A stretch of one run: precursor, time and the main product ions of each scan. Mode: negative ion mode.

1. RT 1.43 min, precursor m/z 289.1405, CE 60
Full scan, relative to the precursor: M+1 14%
MZ & RA \\
61.987 & 100 \\
52.978 & 48 \\
52.016 & 47 \\
51.048 & 44 \\

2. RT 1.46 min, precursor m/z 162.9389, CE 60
MZ & RA \\
61.987 & 100 \\
87.924 & 10 \\
127.869 & 8 \\

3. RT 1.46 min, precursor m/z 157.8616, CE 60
MZ & RA \\
102.987 & 100 \\
61.987 & 62 \\
141.747 & 50 \\
87.169 & 49 \\
136.469 & 48 \\
107.619 & 44 \\
52.018 & 43 \\

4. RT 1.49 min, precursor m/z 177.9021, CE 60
MZ & RA \\
59.012 & 100 \\
92.342 & 67 \\
80.915 & 49 \\
78.917 & 48 \\
101.209 & 43 \\
139.743 & 37 \\
63.797 & 36 \\
52.706 & 31 \\

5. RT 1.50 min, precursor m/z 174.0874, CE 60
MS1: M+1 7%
MZ & RA \\
131.081 & 100 \\
62.515 & 9 \\
71.705 & 8 \\
70.817 & 8 \\
55.462 & 8 \\
54.306 & 7 \\
63.384 & 7 \\
70.427 & 7 \\
54.890 & 7 \\
54.200 & 6 \\

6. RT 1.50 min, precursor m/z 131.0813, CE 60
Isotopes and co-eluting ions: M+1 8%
MZ & RA \\
88.039 & 100 \\
71.012 & 85 \\
92.340 & 82 \\
92.345 & 65 \\
77.711 & 60 \\
74.689 & 54 \\
51.088 & 48 \\

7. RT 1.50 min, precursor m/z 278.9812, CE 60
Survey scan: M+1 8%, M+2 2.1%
MZ & RA \\
92.344 & 100 \\
94.675 & 74 \\
66.869 & 68 \\
128.592 & 66 \\
51.144 & 64 \\
79.956 & 64 \\
83.114 & 62 \\
73.648 & 62 \\
170.037 & 62 \\
97.502 & 61 \\
83.204 & 59 \\
60.565 & 57 \\
69.685 & 54 \\

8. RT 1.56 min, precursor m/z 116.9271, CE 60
MZ & RA \\
99.924 & 100 \\
116.927 & 13 \\
100.924 & 10 \\

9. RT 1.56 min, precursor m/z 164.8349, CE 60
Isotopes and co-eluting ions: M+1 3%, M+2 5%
MZ & RA \\
61.987 & 100 \\
79.956 & 28 \\
108.936 & 26 \\
53.274 & 15 \\
84.359 & 15 \\
59.530 & 14 \\
68.787 & 14 \\
68.265 & 13 \\

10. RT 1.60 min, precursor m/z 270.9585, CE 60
MZ & RA \\
79.956 & 100 \\
80.963 & 43 \\
128.027 & 13 \\
132.168 & 10 \\
57.047 & 8 \\

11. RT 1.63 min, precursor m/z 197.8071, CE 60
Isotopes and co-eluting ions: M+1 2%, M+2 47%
MZ & RA \\
162.838 & 100 \\
160.841 & 46 \\
80.964 & 21 \\
79.956 & 4 \\
61.987 & 3 \\
197.807 & 3 \\
80.104 & 2 \\

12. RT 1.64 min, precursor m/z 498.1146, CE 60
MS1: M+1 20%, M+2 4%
MZ & RA \\
92.341 & 100 \\
80.964 & 56 \\
134.046 & 37 \\
65.013 & 33 \\
145.549 & 26 \\
73.860 & 26 \\
68.253 & 25 \\
107.398 & 25 \\
111.776 & 25 \\
72.139 & 23 \\

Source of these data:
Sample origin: Rattus norvegicus
MS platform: Thermo Q Exactive Orbitrap
Preparation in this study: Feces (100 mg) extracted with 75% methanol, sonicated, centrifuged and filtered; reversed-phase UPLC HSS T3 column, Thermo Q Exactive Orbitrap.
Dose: 0.315 g/kg body weight
Treatment: Rhododendron molle extract
Time: 2 weeks
Material: feces
Health: CCl4-induced liver fibrosis
Study: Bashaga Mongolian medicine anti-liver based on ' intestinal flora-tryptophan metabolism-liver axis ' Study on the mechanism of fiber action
